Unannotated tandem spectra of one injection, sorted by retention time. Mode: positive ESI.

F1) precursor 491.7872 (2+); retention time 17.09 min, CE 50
<pre>
110.0713: 62
112.1813: 22
115.2965: 21
176.1179: 26
197.1283: 56
228.4022: 100
228.4350: 90
355.2221: 33
411.7671: 48
903.6110: 23
978.9399: 23
</pre>

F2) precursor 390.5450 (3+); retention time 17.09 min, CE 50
<pre>
228.4173: 100
420.7285: 12
918.9653: 12
1168.6002: 13
</pre>

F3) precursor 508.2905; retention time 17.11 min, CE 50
<pre>
58.0655: 53
70.0652: 70
134.1353: 29
168.0692: 52
225.1271: 100
233.2552: 34
</pre>

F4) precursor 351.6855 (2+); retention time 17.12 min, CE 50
<pre>
99.3170: 31
228.4124: 100
365.2800: 39
580.3616: 37
694.4213: 36
</pre>

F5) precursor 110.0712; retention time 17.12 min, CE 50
<pre>
52.0285: 14
83.0604: 71
93.0448: 43
110.0714: 100
</pre>

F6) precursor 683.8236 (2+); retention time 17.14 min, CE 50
<pre>
143.0819: 39
191.3254: 28
223.7605: 29
228.4064: 100
294.1861: 35
485.7488: 31
680.0634: 32
1272.1622: 32
</pre>

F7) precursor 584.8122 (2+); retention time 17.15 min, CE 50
<pre>
187.1069: 64
228.4063: 100
228.4286: 77
322.9393: 70
433.9061: 72
584.8123: 75
</pre>

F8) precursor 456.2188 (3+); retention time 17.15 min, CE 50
<pre>
153.4052: 22
194.7012: 24
206.2382: 24
228.4230: 100
558.8573: 22
588.2442: 24
654.0541: 24
659.9019: 25
</pre>

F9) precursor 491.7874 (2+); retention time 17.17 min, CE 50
<pre>
108.2793: 13
110.0714: 57
154.8607: 13
176.1168: 23
181.1978: 14
228.4117: 100
277.4633: 12
343.0232: 14
355.2245: 15
369.2201: 58
411.7633: 30
638.3633: 12
737.4313: 17
</pre>

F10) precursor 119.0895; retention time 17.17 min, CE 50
<pre>
73.0841: 100
76.5377: 25
90.7395: 29
116.1418: 30
</pre>

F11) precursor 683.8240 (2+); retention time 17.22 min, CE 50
<pre>
186.8018: 21
196.3587: 17
228.4172: 100
517.7429: 27
</pre>

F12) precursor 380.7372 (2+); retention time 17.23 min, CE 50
<pre>
84.0809: 50
98.0671: 12
109.5534: 13
113.7351: 13
113.7706: 12
183.0681: 12
228.4250: 100
324.1609: 13
</pre>

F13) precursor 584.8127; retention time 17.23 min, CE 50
<pre>
70.0651: 100
119.1267: 26
445.3104: 31
568.1404: 28
</pre>

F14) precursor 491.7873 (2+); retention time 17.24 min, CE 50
<pre>
110.0713: 20
127.7804: 6
136.7282: 8
195.9185: 7
197.1283: 10
209.2220: 8
217.5312: 7
228.4174: 100
355.2222: 16
369.2209: 10
411.7668: 14
523.5077: 8
</pre>

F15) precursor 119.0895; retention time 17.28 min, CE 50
<pre>
48.1508: 38
49.7139: 42
51.6026: 39
73.0840: 100
91.0541: 45
99.6155: 47
119.0898: 49
</pre>

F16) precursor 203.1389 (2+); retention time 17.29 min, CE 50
<pre>
61.9418: 27
67.8858: 30
84.0809: 97
86.0965: 100
86.7999: 23
90.1628: 24
101.3128: 26
104.7002: 26
120.2326: 26
132.1012: 28
166.5401: 28
228.4176: 100
</pre>

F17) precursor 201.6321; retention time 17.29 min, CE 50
<pre>
60.0557: 20
70.0650: 100
152.1827: 11
189.1427: 9
</pre>

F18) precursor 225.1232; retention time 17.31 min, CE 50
<pre>
58.0651: 100
84.0447: 46
86.0965: 27
168.0697: 69
225.1250: 52
</pre>

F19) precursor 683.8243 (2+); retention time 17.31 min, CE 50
<pre>
189.3773: 20
228.4221: 100
389.1388: 18
</pre>

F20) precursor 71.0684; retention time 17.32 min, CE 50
<pre>
53.7411: 5
56.7010: 6
64.1790: 7
67.3336: 5
71.0683: 100
</pre>

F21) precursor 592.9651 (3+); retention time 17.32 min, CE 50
<pre>
195.0322: 21
228.4177: 100
242.4421: 21
348.0938: 19
1168.3191: 21
</pre>

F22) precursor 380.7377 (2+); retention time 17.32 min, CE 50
<pre>
84.0808: 100
131.0779: 19
228.4111: 73
280.2029: 23
513.4314: 22
709.6282: 23
</pre>

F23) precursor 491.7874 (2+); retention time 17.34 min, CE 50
<pre>
110.0709: 66
186.0047: 50
228.0217: 49
228.4061: 92
228.4331: 100
234.3036: 51
513.6105: 53
</pre>

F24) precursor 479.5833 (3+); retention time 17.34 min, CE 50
<pre>
163.0933: 20
181.4575: 18
228.3961: 39
228.4281: 100
232.8793: 20
802.8050: 26
</pre>

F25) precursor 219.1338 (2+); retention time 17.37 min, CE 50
<pre>
52.5232: 12
56.0496: 20
60.0444: 47
72.0808: 29
74.0599: 100
81.8135: 11
83.9949: 12
84.0809: 23
85.4391: 12
86.0963: 64
122.2548: 13
131.5424: 11
228.4049: 25
228.4298: 17
296.9141: 12
313.3744: 14
</pre>

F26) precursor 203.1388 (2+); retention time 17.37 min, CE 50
<pre>
55.8752: 12
61.2284: 12
70.0649: 15
84.0807: 100
86.0966: 52
112.1117: 16
228.4155: 47
290.1774: 12
</pre>

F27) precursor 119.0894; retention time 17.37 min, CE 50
<pre>
44.0417: 33
50.6950: 31
54.4736: 33
64.7547: 30
73.0839: 100
115.8091: 37
</pre>

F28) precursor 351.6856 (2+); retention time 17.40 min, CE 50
<pre>
86.0604: 29
115.8853: 17
169.1078: 19
175.4610: 16
228.4173: 100
279.3981: 16
293.8369: 15
</pre>

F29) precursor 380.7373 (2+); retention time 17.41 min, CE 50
<pre>
84.0808: 53
84.7973: 11
90.7128: 12
161.9619: 11
228.4040: 100
228.4368: 50
234.0274: 10
241.1303: 15
268.9854: 11
691.1471: 11
697.8846: 12
</pre>

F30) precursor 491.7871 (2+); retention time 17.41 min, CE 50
<pre>
228.4056: 100
228.4358: 53
286.8259: 33
876.6179: 32
</pre>

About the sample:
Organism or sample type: Escherichia coli
Acquired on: Thermo Orbitrap Exploris 240
Material: culture supernatant
Dose: 4x MIC
Time: 4 h
Strain: clinical isolate
Study: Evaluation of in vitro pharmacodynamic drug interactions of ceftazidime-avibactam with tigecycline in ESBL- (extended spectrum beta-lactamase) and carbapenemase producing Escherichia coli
